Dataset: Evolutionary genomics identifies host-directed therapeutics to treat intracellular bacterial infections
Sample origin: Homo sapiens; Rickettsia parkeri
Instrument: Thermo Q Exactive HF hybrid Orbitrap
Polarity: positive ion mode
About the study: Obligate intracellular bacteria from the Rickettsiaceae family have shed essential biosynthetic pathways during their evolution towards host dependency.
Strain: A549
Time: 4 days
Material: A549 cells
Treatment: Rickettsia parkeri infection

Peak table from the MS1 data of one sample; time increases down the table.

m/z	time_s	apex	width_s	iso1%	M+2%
823.669	434	8.7e6	5	48	-
668.596	434	6.6e6	6	48	11
704.667	434	3.0e6	5	49	13
698.608	434	9.6e5	5	63	-
690.651	434	9.1e5	5	-	-
1289.133	434	8.1e5	5	70	-
771.611	434	7.9e5	11	-	-
747.734	434	2.9e6	5	50	13
655.528	434	2.1e6	5	48	-
651.533	434	2.0e6	5	46	-
538.558	434	1.5e6	6	38	-
630.555	434	1.5e6	6	-	-
691.673	434	8.2e5	4	-	-
861.643	434	7.8e5	7	-	-
822.636	435	1.9e6	6	-	-
785.626	435	1.6e6	6	19	-
848.651	435	1.6e6	6	62	-
650.608	435	1.5e6	6	46	-
860.640	435	1.4e6	11	-	-
827.633	435	1.2e6	15	-	-
708.513	435	9.0e5	23	-	-
822.598	435	8.4e5	8	-	-
858.712	436	1.1e6	6	-	-
632.598	436	8.3e5	6	41	-
856.679	436	7.4e6	8	42	10
801.656	437	6.4e6	3	-	-
857.718	437	7.9e5	4	-	-
798.636	438	2.1e6	6	49	-
716.620	438	7.6e5	4	54	-
836.659	438	4.2e6	6	55	-
693.544	438	3.5e6	4	51	-
920.711	438	3.4e6	8	63	23
796.666	438	2.8e6	6	56	-
882.695	438	2.8e6	8	62	21
709.516	438	1.0e6	6	51	-
672.628	438	8.9e5	14	-	-
688.588	439	1.0e7	5	49	-
850.668	439	2.8e6	10	-	-
670.577	439	1.1e6	4	40	-
1162.819	439	8.5e5	4	82	31
627.532	439	7.8e5	5	33	-
782.606	440	4.0e6	5	46	-
860.722	440	3.4e6	6	64	18
652.624	440	8.6e5	8	-	-
824.650	440	7.8e6	6	56	-
808.622	440	1.9e6	6	53	-
1138.809	440	1.5e6	6	31	-
886.737	440	8.8e5	6	-	-
671.522	441	1.2e6	4	58	-
622.578	441	1.1e6	6	-	-
851.672	441	1.6e6	9	-	-
473.399	441	1.2e6	4	33	-
666.567	441	6.0e6	5	51	-
1136.804	441	5.4e6	6	70	-
529.462	441	5.4e6	5	40	9
694.598	441	1.3e6	4	58	-
1158.785	442	1.8e6	5	69	27
704.667	442	1.7e6	5	44	-
1153.831	442	1.2e6	5	95	36
812.697	442	1.2e6	5	-	-
853.686	442	6.4e6	17	-	-
764.575	442	6.2e6	39	-	-
668.597	442	3.9e6	5	48	-
878.701	442	2.9e6	8	65	-
638.656	442	2.7e6	8	40	10
647.563	442	1.6e6	5	42	16
990.746	442	1.3e6	5	55	-
624.642	442	1.3e6	28	-	-
651.652	442	1.3e6	5	-	-
786.682	442	8.8e5	4	53	-
631.528	442	7.8e5	12	53	-
694.719	443	8.0e6	5	50	12
628.603	443	4.0e6	5	49	-
666.687	443	2.0e6	9	44	14
747.734	443	1.8e6	5	55	14
363.289	443	1.1e6	5	-	-
680.703	443	8.1e6	5	49	12
685.517	443	2.5e6	6	47	16
733.719	443	2.3e6	5	58	-
1291.081	443	8.5e5	4	53	-
626.572	443	8.4e5	14	-	-
615.581	444	1.2e6	5	48	20
1316.090	444	9.0e5	5	104	57
666.596	445	4.0e6	6	-	-
692.619	445	3.0e6	6	38	8
1290.076	445	8.2e5	4	-	-
643.528	445	4.0e6	5	43	12
695.559	445	2.3e6	6	47	-
748.682	445	1.7e6	5	48	-
844.652	445	1.2e6	4	-	-
652.589	445	1.7e6	7	41	-
700.625	445	7.8e5	4	-	-
944.711	446	1.3e6	7	59	-
732.591	446	7.8e5	5	-	-
650.606	446	7.7e5	7	54	-
824.685	446	2.7e6	6	-	-
655.567	447	3.7e6	5	38	-
677.548	447	3.6e6	4	46	16
780.590	447	1.9e6	4	45	-
848.689	447	1.9e6	7	68	-
